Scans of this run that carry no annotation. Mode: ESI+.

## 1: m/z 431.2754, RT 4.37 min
(53.913, 5)
(86.097, 13)
(100.022, 7)
(124.849, 6)
(146.027, 36)
(431.278, 100)

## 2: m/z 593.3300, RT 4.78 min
(86.097, 23)
(113.870, 6)
(180.102, 66)
(303.170, 10)
(339.260, 6)
(343.166, 48)
(344.173, 100)
(344.210, 9)
(345.177, 8)
(397.675, 7)
(412.461, 6)
(468.248, 8)
(469.257, 8)
(593.330, 14)

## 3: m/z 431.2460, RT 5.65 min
(63.902, 3)
(176.985, 4)
(182.841, 3)
(271.179, 5)
(375.162, 14)
(377.411, 4)
(395.228, 14)
(413.237, 100)
(414.239, 8)
(431.249, 65)

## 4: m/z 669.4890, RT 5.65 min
(50.998, 6)
(55.039, 5)
(72.081, 14)
(86.097, 16)
(224.004, 8)
(436.253, 8)
(539.713, 8)
(669.492, 100)

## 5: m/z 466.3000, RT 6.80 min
(98.984, 4)
(117.876, 4)
(155.010, 6)
(164.948, 4)
(175.106, 4)
(194.127, 5)
(313.274, 9)
(317.245, 81)
(433.790, 5)
(466.305, 100)

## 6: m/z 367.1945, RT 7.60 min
(52.928, 5)
(56.965, 8)
(138.056, 19)
(144.065, 7)
(186.076, 10)
(204.087, 7)
(254.005, 5)
(296.183, 6)
(306.776, 6)
(367.194, 100)

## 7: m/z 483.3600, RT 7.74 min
(115.037, 39)
(155.011, 8)
(210.847, 6)
(249.930, 6)
(465.075, 6)
(483.367, 100)

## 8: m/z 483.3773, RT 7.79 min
(62.941, 5)
(89.060, 7)
(91.087, 5)
(115.037, 13)
(138.883, 6)
(198.212, 5)
(264.254, 7)
(357.387, 6)
(483.377, 100)

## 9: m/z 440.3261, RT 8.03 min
(91.081, 2)
(158.034, 26)
(259.080, 3)
(299.161, 3)
(305.281, 16)
(440.326, 100)

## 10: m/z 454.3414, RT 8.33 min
(90.082, 2)
(172.049, 15)
(173.021, 2)
(190.197, 2)
(233.875, 2)
(305.281, 10)
(306.956, 2)
(454.342, 100)

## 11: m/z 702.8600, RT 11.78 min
(90.977, 51)
(158.964, 58)
(226.952, 100)
(294.939, 4)
(362.927, 12)

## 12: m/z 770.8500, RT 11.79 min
(90.977, 43)
(158.964, 53)
(226.952, 100)
(294.939, 3)
(362.927, 14)
(430.914, 6)

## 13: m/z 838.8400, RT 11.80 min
(90.977, 41)
(158.964, 52)
(226.952, 100)
(294.939, 4)
(362.927, 21)
(430.914, 11)

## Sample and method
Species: Mus musculus
MS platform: Q Exactive
Method: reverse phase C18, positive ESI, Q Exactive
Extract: methanol-water (1:1)
Material: caecum
Dataset: ABX 3D Mouse Plates 1-16
MassIVE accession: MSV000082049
